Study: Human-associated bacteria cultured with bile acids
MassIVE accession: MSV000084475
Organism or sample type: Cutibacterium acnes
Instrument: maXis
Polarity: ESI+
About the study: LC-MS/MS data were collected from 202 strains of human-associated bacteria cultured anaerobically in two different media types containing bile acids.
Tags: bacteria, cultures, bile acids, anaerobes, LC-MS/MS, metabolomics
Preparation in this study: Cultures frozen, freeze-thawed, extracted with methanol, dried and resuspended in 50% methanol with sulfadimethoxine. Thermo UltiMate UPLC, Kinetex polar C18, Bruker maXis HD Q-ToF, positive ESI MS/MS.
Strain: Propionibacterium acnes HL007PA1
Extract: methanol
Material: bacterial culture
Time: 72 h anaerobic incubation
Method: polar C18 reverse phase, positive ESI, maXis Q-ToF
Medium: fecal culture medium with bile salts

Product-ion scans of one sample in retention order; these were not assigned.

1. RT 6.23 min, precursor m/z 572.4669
572.4675 100
228.9553 13
138.9021 10
91.0195 7
360.3188 7
366.8783 7
462.8331 7
189.0167 6
312.9023 6
337.1606 6
565.9019 6
569.9658 6
204.0864 6
470.8847 6
480.7836 6
246.9900 5
284.9892 5
128.9515 5
569.3156 5
177.0525 5
570.2928 5
543.1766 5
302.8653 5
353.1728 4
425.3475 4
381.7863 4
437.2632 4
190.9259 4

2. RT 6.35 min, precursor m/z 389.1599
247.0450 100
323.0756 67
229.0346 53
287.0555 33
324.0785 25
305.0633 19
91.0550 19
248.0423 18
306.0697 17
211.0218 15
269.0438 12
212.0227 11
288.0574 11
213.0223 10
92.0570 10
121.1024 9
184.8864 9
135.0692 9
323.2358 9
172.0135 8
305.0080 8
273.0353 7
325.0687 7
229.0700 7
249.0424 7
230.0383 7
231.0338 7
307.0389 7

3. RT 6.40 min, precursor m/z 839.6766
780.5902 100
184.0728 83
226.9541 60
656.6038 56
657.6002 54
839.6656 45
781.5846 27
579.5278 26
362.9297 24
836.6619 16
654.6110 16
658.5711 15
780.0955 14
652.5929 13
613.6145 13
204.9237 13
146.9861 12
360.8589 12
384.8211 12
121.0647 12
282.2878 12
292.2969 12
336.9322 12
558.8679 12
199.0370 11
567.1641 11
564.3374 11
628.9662 11

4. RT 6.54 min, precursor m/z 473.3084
473.3079 100
200.9535 19
84.8653 7
228.0139 6
295.1550 6
418.3238 6
255.2348 6
227.2063 6
251.0411 6
121.9983 5
410.9632 5
82.9422 5
105.0741 5
210.9174 4
174.9493 4
231.1703 3
415.1923 3

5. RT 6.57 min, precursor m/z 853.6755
794.5988 100
670.6145 98
853.6848 73
184.0727 61
671.6102 58
795.6071 41
292.2992 30
204.0875 28
186.0751 24
796.6038 18
378.9146 16
310.8282 12
86.0977 12
672.6176 12
146.9858 11
630.6135 11
310.9371 11
792.5776 11
382.3109 11
584.8076 11
658.6584 11
264.2763 10
332.2590 10
750.5461 10
797.5984 10
666.4756 10
723.5763 10
226.9556 10

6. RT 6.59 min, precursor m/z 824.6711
184.0740 100
86.0969 29
766.5676 27
764.5975 24
642.5840 20
640.5997 16
767.5815 15
420.8802 13
158.9622 12
694.4946 11
264.2718 10
226.9504 9
204.0879 8
206.0532 8
617.1099 8
688.6357 8
765.5804 8
824.6741 8
804.0001 8
695.5086 7
551.4893 7
352.8933 7
643.5919 7
462.8640 7
249.1066 6
654.9675 6
270.9926 6
425.1609 6

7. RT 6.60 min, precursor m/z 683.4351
683.4326 100
200.9531 18
264.2636 10
184.0714 9
239.0952 8
158.9602 7
647.4445 7
283.2815 7
645.9105 7
648.4475 7
332.9138 7
681.1711 7
341.2047 6
680.6931 6
434.1905 6
485.7290 6
263.1622 6
216.9187 5
203.0628 5
345.2428 5
364.1731 5
504.1052 5
244.8519 5
460.7870 5
424.2014 5
338.0754 5
341.3008 5
665.5020 5

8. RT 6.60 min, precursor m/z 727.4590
184.0741 100
727.4575 40
542.4911 21
667.4858 12
725.5389 11
128.9516 10
164.0075 8
543.4893 8
226.9502 7
204.0944 7
214.9883 6
666.4902 6
132.9815 5
237.1218 5
549.1367 5
90.9776 5
126.0531 5
388.8680 5
521.7421 5
521.2398 5
320.8692 5
339.1906 5
135.0045 5
252.8798 5
192.9177 5
544.5114 5
185.0765 4
605.5474 4

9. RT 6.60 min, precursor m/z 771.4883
184.0759 100
771.4815 54
226.9496 43
357.2733 32
711.5251 28
769.5610 21
85.0485 16
358.2800 16
710.5277 16
757.4894 14
185.0749 14
586.5176 14
130.0630 13
83.0882 13
725.5256 13
430.8346 12
141.1633 11
340.2726 11
216.1829 11
205.1930 11
226.9193 10
284.8881 10
497.7625 10
275.2040 10
436.7795 10
573.2446 10
195.1450 9
664.9628 9

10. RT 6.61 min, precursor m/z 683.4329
683.4315 100
216.9182 16
323.2728 15
312.8453 12
184.8831 9
216.0944 9
615.3632 9
128.9540 9
125.1293 8
556.8163 8
649.4612 8
184.0677 7
167.0471 7
387.3344 7
463.8081 7
484.3791 7
331.2066 7
186.0757 7
440.4175 7
85.1005 6
210.0421 6
429.0879 6
481.1519 6
647.1428 6
675.2917 6
681.4107 6
226.9513 6
343.7642 6

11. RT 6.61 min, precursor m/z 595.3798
595.3817 100
200.9528 14
252.8733 13
198.1872 10
184.9030 10
284.2633 10
320.8596 10
135.1008 9
392.1789 9
185.8881 8
450.1676 8
216.9221 8
224.8747 8
341.3076 8
419.0364 8
310.8320 7
394.3197 7
299.2286 7
379.8424 7
253.8721 7
256.0500 7
87.0458 6
151.1460 6
337.1061 6
551.4134 6
254.9439 6
344.7901 6
379.2415 6

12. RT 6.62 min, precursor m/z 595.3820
595.3823 100
184.8869 13
226.9534 13
533.3618 9
302.8564 7
578.3252 7
252.8730 7
271.2015 7
196.0753 6
259.0578 6
294.9350 6
320.8507 6
120.9883 6
556.8698 6
378.2509 6
128.9529 5
352.9286 5
353.1744 5
253.8774 5
374.8158 5
388.8485 5
526.1932 5
147.1180 5
158.9608 5
312.3220 5
592.7655 5
296.2530 5
389.8484 5

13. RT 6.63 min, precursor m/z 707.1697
184.0721 100
707.1660 14
185.0896 4

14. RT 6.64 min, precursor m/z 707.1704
184.0733 100
707.1649 34
185.0760 15
158.9631 7
125.0005 6
605.5439 6
226.9502 5
573.2330 5

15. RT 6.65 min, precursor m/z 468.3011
429.2992 100
200.9474 70
205.0485 60
437.2714 60
428.0322 53
254.1185 51
286.8499 49
251.1215 48
259.0905 46
128.9528 44
278.2802 44
123.9711 43
288.0505 43
306.1855 38
465.2430 38
465.1733 35
344.2276 33
338.1941 30
372.2889 30
407.2646 27

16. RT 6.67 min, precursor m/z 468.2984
468.2997 100
128.9549 32
466.2974 30
233.1220 26
192.9883 24
364.1414 22
426.9813 20
341.2341 20
329.1943 18
375.3052 17
403.8252 17
184.8886 16
142.0278 15
357.0582 15
343.2222 14
271.1721 14
466.2161 13
177.1096 13
311.2916 12
377.2357 11
184.0676 10
463.1183 10
242.0835 9
213.1327 9

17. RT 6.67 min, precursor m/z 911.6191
911.6318 100
840.6765 35
839.6545 31
158.9678 29
839.6904 23
853.6916 22
656.6062 20
781.5947 20
226.9512 18
657.5960 17
184.0753 16
780.5587 16
203.1782 15
200.9583 14
311.2934 14
794.6030 14
770.9597 14
164.0099 13
437.1671 13
854.6570 12
855.6816 12
909.5883 12
404.9338 11
86.0967 11
795.4537 11
338.0751 11
111.1152 10
516.8660 10

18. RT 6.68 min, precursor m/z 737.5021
737.5043 100
184.0732 81
185.0771 10
200.9571 9
264.9227 8
120.9689 7
604.6013 5
164.0079 5
735.4495 5
123.9287 5
428.9677 4
735.3597 4
594.6021 4
146.9882 4
468.8856 4
183.1156 4
252.2687 4
726.8354 4
164.1067 3
599.4793 3
683.4931 3

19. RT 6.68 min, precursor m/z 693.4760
693.4760 100
226.9529 15
216.9256 5
284.8937 5
420.9033 5
200.9473 4
322.2901 4
409.1800 4
689.6232 4
690.4929 4
184.8841 4
231.0695 4
84.0459 4
156.9874 4
455.2587 4
91.9808 3
552.4972 3
691.4062 3
353.2653 3
158.9585 3
690.4229 3
90.9752 3
139.0496 3
228.9501 3
336.9174 3
436.9993 3
691.5142 3
115.0847 3

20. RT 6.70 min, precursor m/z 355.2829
355.2812 100
184.0732 10
169.1014 9
330.3195 9
133.0692 9
293.3150 8
105.0711 8
113.0431 7
121.1010 7
149.1378 7
185.1426 7
90.9983 7
113.0772 6
90.9783 6
97.0463 6
105.0362 6
153.0898 6
91.0208 5
177.1642 5
186.9941 5
245.1525 5
135.1159 5
220.1483 5
315.2733 5
175.1503 5
237.0755 4
213.1605 3
145.1024 3

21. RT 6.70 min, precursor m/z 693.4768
693.4767 100
226.9466 11
200.9504 10
216.9393 10
535.5430 5
690.6246 5
80.9473 4
513.8109 4
226.8731 4
371.0233 4
482.4353 4
552.5160 4
147.1170 4
380.3279 4
239.2393 4
386.1918 4
148.9507 3
151.0392 3
282.9427 3
430.8736 3
373.2165 3
158.9565 3
310.9283 3
495.2314 3
687.0756 3
620.0947 3
526.0585 3
611.1814 3

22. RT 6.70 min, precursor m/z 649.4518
649.4501 100
264.2691 14
326.9211 10
184.8860 7
90.9710 6
174.9579 5
111.0827 5
179.1618 5
270.9764 5
435.1982 4
528.4407 4
265.2736 4
613.7523 4
95.0854 4
158.9599 4
310.8272 4
630.6097 4
352.9292 4
516.0939 4
647.4562 4
183.0116 4
238.9561 4
344.2087 4
631.5927 4
547.2700 3
190.0412 3
446.7029 3
647.3937 3

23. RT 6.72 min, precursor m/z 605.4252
605.4207 100
200.9500 57
343.2294 15
264.9237 14
226.9522 13
123.0830 13
102.0516 11
378.9190 11
158.9799 10
268.9465 10
245.1506 10
438.2671 9
467.3722 9
505.2773 9
156.0524 8
296.8983 8
563.3613 8
424.3716 7
492.0347 7
336.9233 7
405.1991 7
99.0805 7
342.1750 7
603.4601 6
146.9086 6
128.9492 6
603.3724 5
463.9974 5

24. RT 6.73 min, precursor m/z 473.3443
473.3437 100
200.9505 33
289.0934 12
417.2885 11
471.3172 10
90.9766 9
464.3096 9
201.9581 8
304.1995 8
219.1394 8
231.2495 7
289.1483 7
214.0641 7
471.4286 7
463.2446 6
134.9978 6
283.2235 6

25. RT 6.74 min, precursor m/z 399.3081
399.3084 100
184.0722 16
287.1224 13
185.0780 11
192.9540 9
128.9519 9
315.1552 9
296.3254 8
124.9995 7
379.1657 7
341.1277 7
192.9156 6
123.1158 6
310.3034 5
265.1024 5
264.2664 4

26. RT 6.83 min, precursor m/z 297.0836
90.9755 100
184.8903 23
281.0664 14
126.9734 9
225.0462 9
284.0327 9
237.1100 9
280.1244 9
174.0993 8
283.0264 8
256.2647 7
158.9617 7
176.0945 7
276.9934 6
203.0668 6
179.0663 6
283.1375 5

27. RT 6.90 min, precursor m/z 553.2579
553.2567 100
550.6289 12
551.6239 9
80.9466 9
158.9630 8
216.9314 7
551.6633 6
437.2628 6
226.9488 5
419.1973 5
439.2674 4
520.8236 4
359.2639 4
285.1143 4
294.2042 4
420.2033 4
253.9868 4
242.2430 3
257.1121 3
296.3317 3
128.9515 3
437.1330 3
489.3065 3
528.2573 3
424.2651 3
234.9328 3
282.2750 3
347.0599 3

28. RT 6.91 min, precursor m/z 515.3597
515.3564 100
283.2626 27
256.2630 21
274.2701 16
128.9531 15
184.8869 15
284.2722 13
262.1418 11
243.9415 10
498.4076 10
512.5081 10
262.8581 9
264.0830 9
513.3372 9
237.1950 9
495.2605 9
232.1774 9
256.3010 8
302.8650 8
386.2382 8
488.3320 8
513.4342 8
391.2703 8
283.2315 7
434.7794 7
372.2275 7
499.3383 7
436.9811 7

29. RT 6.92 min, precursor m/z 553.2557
553.2544 100
90.9767 8
550.6260 8
419.1814 7
551.6299 6
158.9612 4
226.9467 2
420.1887 2
419.1322 2
490.0766 2
103.0532 2
256.2629 2
285.1158 2
447.2914 2
501.7379 2
137.0021 2
533.1125 2
551.3513 2
375.2607 2
120.0879 2
326.3426 2
550.3231 2
103.0717 1
364.2693 1
520.4810 1
201.0880 1
493.2691 1
89.0565 1

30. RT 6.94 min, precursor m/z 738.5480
738.5490 100
184.0731 10
735.4978 5
226.9505 4
200.9529 3
158.9577 2
336.9283 2
120.9646 2
484.3134 2
673.4929 2
576.5085 2
335.2335 2
296.8884 2
264.9301 2
691.4995 2
341.0302 2
734.6430 2
330.1919 2
104.1099 2
264.2688 2
327.1729 2
205.0766 1
193.0854 1
280.9826 1
332.9729 1
457.3136 1
577.5026 1
680.4924 1

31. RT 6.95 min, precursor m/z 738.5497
738.5486 100
735.5212 4
226.9502 4
184.0764 3
158.9651 2
485.3241 2
691.5181 2
484.3102 2
736.5095 2
598.3522 2
90.9767 2
673.5097 2
143.0850 2
736.4745 2
124.9372 1
200.9543 1
164.9890 1
736.6254 1
336.9177 1
683.4907 1
185.8863 1
475.2505 1
128.9519 1
503.3459 1
549.2256 1
252.8733 1
735.4642 1
400.9954 1

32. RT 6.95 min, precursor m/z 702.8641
226.9506 100
184.0740 43
158.9638 19
90.9776 12
362.9290 8
227.9526 5
185.0771 5

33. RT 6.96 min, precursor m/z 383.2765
383.2770 100
184.0753 14
179.1042 10
368.1994 10
344.8770 9
231.1154 8
148.1233 7
202.1619 6
322.3106 6
338.3710 5
111.0787 5
285.2564 5
224.0929 5

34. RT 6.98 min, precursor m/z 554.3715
554.3665 100
216.9193 32
551.6262 24
226.9459 19
158.9616 14
90.9740 11
437.2635 11
109.0742 10
355.1357 10
352.8074 9
175.0086 8
282.2738 7
457.2277 7
552.6830 7
299.0666 7
411.3759 6
483.2697 6
353.1888 6
405.9122 6
506.2481 6
551.3699 6
300.2866 6
505.2628 6
540.8943 6
552.6456 6
552.5618 6
218.9213 5
425.2120 5

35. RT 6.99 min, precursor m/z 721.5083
721.5083 100
184.0746 71
310.9256 25
226.9490 21
264.2703 16
242.9426 14
265.2714 11
378.9174 10
579.5398 10
580.5231 9
158.9651 9
336.9267 9
174.9551 7
437.1959 7
239.2363 7
627.5210 7
605.5590 7
441.0313 7
253.2601 6
580.5789 6
101.0578 6
459.7876 6
538.5512 6
542.4938 6
377.2381 6
120.9854 6
438.2864 6
478.3299 6

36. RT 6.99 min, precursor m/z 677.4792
200.9511 100
677.4819 71
336.9295 37
675.4316 8
252.2679 8
90.9795 6
404.9123 5
310.9325 5
216.9254 5
338.9357 4

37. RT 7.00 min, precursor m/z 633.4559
226.9521 100
633.4543 73
158.9638 59
264.2660 39
294.8608 18
90.9751 14
362.9249 10
227.9522 8
362.8510 7
200.9626 5
132.9892 5
311.2526 5
631.2693 5
429.0818 5
591.6630 5
630.4599 4
97.8722 4
105.0717 4
193.0532 4
291.9094 4

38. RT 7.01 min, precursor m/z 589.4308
589.4297 100
587.5458 25
320.8671 10
226.9551 8
158.9624 8
419.3188 7
184.8878 7
557.3290 5
252.8703 5
586.6011 5
90.9718 5
391.2655 4
419.2294 4
320.9505 4
81.0720 4
310.3144 4
191.0232 4
253.8709 4
389.8730 4
587.4021 4
237.1047 3
519.2708 3
328.8945 3
488.3353 3
336.3185 3
336.9160 3
454.2626 3
279.1645 3

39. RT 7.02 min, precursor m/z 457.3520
457.3518 100
184.8898 15
252.8767 6
455.2773 5
396.3471 5
407.8708 5
303.9826 4
190.0207 4
195.0966 4
200.9478 4
187.0350 4
169.0869 4
226.9453 3
315.1620 3
218.9221 3
320.8561 3
221.2255 3
413.2746 3
440.3573 2
169.1754 2
415.2902 2
253.8794 2
343.2168 2
381.1849 2

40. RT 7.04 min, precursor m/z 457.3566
457.3596 100
184.8907 19
252.8798 7
335.2158 6
135.0292 5
455.4265 5
329.1795 4
228.2118 4
443.3714 4
320.8699 3
387.1686 3
344.0323 3
185.8744 3
146.9198 3
455.3145 3
320.9673 2
